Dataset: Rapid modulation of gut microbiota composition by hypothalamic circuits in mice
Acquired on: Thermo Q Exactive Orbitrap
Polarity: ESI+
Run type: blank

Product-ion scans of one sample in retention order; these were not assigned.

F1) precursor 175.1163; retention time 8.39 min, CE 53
84.071:4
97.074:6
99.090:4
100.066:8
101.069:4
110.078:42
111.081:6
128.101:100
129.105:10
139.076:2

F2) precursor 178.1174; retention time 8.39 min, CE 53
91.054:11
98.078:5
101.069:9
111.081:33
119.049:4
129.105:100
147.043:4
149.155:4
167.034:5

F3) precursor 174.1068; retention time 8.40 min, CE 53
71.007:5
92.003:8
96.071:6
100.066:7
108.053:6
109.074:34
110.078:7
119.088:6
127.098:100
128.101:24

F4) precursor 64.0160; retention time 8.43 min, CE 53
51.936:47
60.244:40
64.019:100

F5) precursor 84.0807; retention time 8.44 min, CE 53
84.045:100
84.056:43
84.064:65
84.081:90

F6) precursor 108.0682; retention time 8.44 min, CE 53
56.026:84
67.042:100

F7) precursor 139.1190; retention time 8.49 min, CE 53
92.110:100
121.040:3
139.120:3

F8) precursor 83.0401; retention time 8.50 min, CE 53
54.032:61
73.943:63
74.096:100

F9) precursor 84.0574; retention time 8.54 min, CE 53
52.970:52
53.003:80
56.050:60
71.984:50
84.056:100

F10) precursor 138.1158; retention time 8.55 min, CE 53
91.107:100
91.113:20
92.110:21
138.115:4

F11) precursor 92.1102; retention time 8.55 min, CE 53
52.019:7
56.013:13
74.087:5
84.041:4
92.110:100

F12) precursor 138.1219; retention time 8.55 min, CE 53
91.107:100
91.113:18
92.110:21
